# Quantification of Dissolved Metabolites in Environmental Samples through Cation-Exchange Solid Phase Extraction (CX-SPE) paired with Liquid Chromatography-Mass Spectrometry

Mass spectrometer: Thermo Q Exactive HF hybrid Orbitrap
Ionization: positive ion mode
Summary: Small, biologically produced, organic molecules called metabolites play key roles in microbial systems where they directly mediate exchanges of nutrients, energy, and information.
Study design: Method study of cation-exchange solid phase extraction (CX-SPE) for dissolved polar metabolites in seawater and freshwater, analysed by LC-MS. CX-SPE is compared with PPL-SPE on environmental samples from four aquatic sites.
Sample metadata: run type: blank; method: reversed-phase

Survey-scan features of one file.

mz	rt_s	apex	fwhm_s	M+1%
143.040	38	1.6e9	3	4
230.898	38	3.9e7	3	-
232.895	38	2.8e7	3	-
172.019	38	2.6e7	3	-
253.959	38	1.4e7	3	-
242.486	38	6.8e6	2	-
196.998	38	6.2e6	3	-
132.012	38	4.3e6	2	-
282.940	38	3.4e6	2	-
131.005	38	2.7e6	3	-
180.003	38	3.6e6	2	-
310.935	38	3.4e6	3	-
222.529	38	3.2e6	3	-
186.034	38	2.9e6	3	-
439.886	38	2.0e6	2	-
373.867	38	1.9e6	3	-
335.933	38	1.7e6	2	-
158.039	38	1.5e6	3	-
196.970	38	1.5e6	2	-
121.021	38	1.5e6	3	-
104.018	38	1.1e6	2	-
102.013	38	2.6e8	3	-
176.013	38	1.4e8	3	-
189.001	38	4.6e7	3	-
178.972	38	4.2e7	3	-
214.929	38	2.0e7	3	-
106.992	38	1.5e7	3	-
190.998	38	1.5e7	3	-
346.912	38	1.1e7	3	-
144.024	38	1.0e7	3	-
343.930	38	2.7e6	3	-
467.826	38	2.2e6	2	-
178.018	38	1.8e6	2	-
313.888	38	1.7e6	2	-
389.880	38	1.3e6	2	-
391.877	38	1.3e6	3	-
322.906	38	1.3e6	2	-
446.813	38	1.2e6	2	-
430.844	38	1.1e6	2	-
134.039	38	1.0e6	2	-
312.877	38	1.0e6	2	-
340.877	38	1.0e6	2	-
190.482	38	8.8e5	1	-
165.001	38	8.6e5	2	-
161.006	39	2.2e8	3	-
163.003	39	7.1e7	3	-
212.932	39	6.3e7	3	-
240.927	39	6.2e7	3	3
147.974	39	3.5e7	3	-
180.969	39	2.7e7	3	5
318.917	39	1.6e7	3	-
182.033	39	1.3e7	2	13
336.883	39	8.6e6	3	-
255.956	39	5.1e6	2	-
185.946	39	4.3e6	2	-
469.823	39	2.5e6	2	-
176.954	39	1.9e6	2	-
448.810	39	1.5e6	2	-
192.062	39	1.4e6	2	-
378.896	39	1.4e6	2	-
487.884	39	1.3e6	2	-
250.906	39	1.3e6	2	-
216.020	39	1.2e6	2	-
262.883	39	1.2e6	2	-
348.069	39	1.1e6	2	-
544.766	39	1.1e6	2	-
477.855	39	9.2e5	2	-
226.948	39	8.1e5	2	-
219.976	39	7.7e5	3	-
120.024	39	4.1e8	3	-
151.035	39	2.0e7	2	15
184.944	39	1.8e7	3	15
141.006	39	1.5e7	2	12
174.957	39	8.9e6	2	-
97.008	39	6.2e6	2	-
125.003	39	5.6e6	3	-
159.017	39	4.4e6	3	-
348.909	39	3.5e6	3	-
110.009	39	3.3e6	2	-
215.983	39	3.1e6	2	-
122.028	39	2.9e6	3	-
173.982	39	2.8e6	2	-
190.029	39	2.0e6	3	-
248.909	39	2.0e6	3	-
133.930	39	2.0e6	2	-
406.891	39	1.7e6	2	-
371.870	39	1.6e6	2	-
99.980	39	1.4e6	1	-
352.804	39	1.4e6	2	-
333.061	39	1.3e6	3	-
204.945	39	1.0e6	2	-
222.980	39	9.7e5	2	-
393.830	39	9.3e5	2	-
156.985	39	9.2e5	2	-
406.935	39	7.5e5	3	-
148.018	39	1.4e8	3	3
165.985	39	2.8e7	3	3
137.990	39	2.4e7	3	-
114.017	39	2.3e7	3	-
328.946	39	1.4e7	3	-
115.016	39	1.4e7	3	-
116.015	39	8.8e6	2	-
93.504	39	7.6e6	2	-
235.957	39	7.6e6	3	11
177.017	39	6.5e6	3	-
103.508	39	6.2e6	2	-
94.503	39	4.0e6	2	-
176.952	39	3.2e6	2	-
292.919	39	2.4e6	2	-
166.980	39	2.1e6	3	-
156.991	39	1.9e6	2	-
274.986	39	1.8e6	2	-
130.958	39	1.7e6	2	-
114.519	39	1.7e6	2	-
174.993	39	1.7e6	2	-
152.998	39	1.5e6	2	-
230.943	39	1.4e6	2	-
95.044	39	1.3e6	2	-
416.870	39	1.3e6	2	-
222.911	39	1.2e6	2	-
243.988	39	1.2e6	2	-
251.959	39	1.1e6	2	-
200.050	39	9.6e5	3	-
380.893	39	8.0e5	3	-
515.879	39	8.0e5	2	-
180.951	40	1.8e8	3	4
184.946	40	5.7e7	3	5
123.041	40	1.7e7	2	13
233.960	40	1.7e7	2	-
145.035	40	1.4e7	3	5
183.949	40	1.3e7	3	-
121.958	40	1.1e7	2	-
123.955	40	6.9e6	2	-
102.510	40	6.5e6	2	-
111.021	40	6.0e6	3	-
171.985	40	5.3e6	2	-
277.899	40	4.4e6	2	16
164.067	40	4.1e6	2	-
94.046	40	3.4e6	2	-
104.507	40	3.2e6	2	-
215.993	40	2.9e6	3	-
132.004	40	2.9e6	4	-
95.502	40	2.8e6	2	-
257.934	40	2.6e6	3	-
112.018	40	2.6e6	2	-
141.051	40	2.4e6	2	-
115.516	40	2.1e6	3	-
249.904	40	2.1e6	2	-
259.933	40	2.0e6	2	-
265.872	40	1.8e6	2	-
224.975	40	1.8e6	2	-
220.914	40	1.7e6	2	-
115.518	40	1.5e6	1	-
124.956	40	1.5e6	1	-
117.991	40	1.5e6	2	-
198.961	40	1.4e6	2	-
230.894	40	1.3e6	2	-
276.983	40	1.1e6	2	-
132.955	40	1.0e6	2	-
100.025	40	1.0e6	2	-
217.991	40	8.1e5	1	-
267.869	40	7.5e5	2	-
437.776	40	6.5e5	2	-
139.924	40	8.8e7	3	2
190.979	40	5.5e7	2	6
143.920	40	3.2e7	3	-
144.982	40	2.5e7	2	4
149.953	40	2.4e7	2	-
194.975	40	2.2e7	2	5
157.935	40	1.8e7	3	-
221.977	40	1.6e7	3	-
151.950	40	1.5e7	2	13
143.918	40	1.4e7	3	16
223.974	40	1.4e7	3	5
273.904	40	1.4e7	2	6
167.963	40	9.4e6	2	-
245.909	40	5.9e6	2	-
193.978	40	5.0e6	3	-
169.960	40	5.0e6	2	-
255.937	40	4.8e6	2	-
247.906	40	4.8e6	2	-
105.963	40	4.8e6	2	-
226.898	40	4.8e6	2	-
171.959	40	4.4e6	2	-
125.954	40	4.4e6	2	-
185.946	40	4.1e6	2	-
164.981	40	3.9e6	2	-
224.900	40	3.9e6	2	-
128.019	40	3.8e6	3	-
228.895	40	3.6e6	2	-
107.960	40	3.6e6	2	-
167.013	40	3.3e6	4	-
122.019	40	2.5e6	3	-
283.932	40	2.5e6	2	-
109.959	40	2.0e6	3	-
227.970	40	1.9e6	3	-
163.927	40	1.9e6	2	-
263.875	40	1.8e6	2	-
185.872	40	1.7e6	2	-
285.929	40	1.6e6	2	-
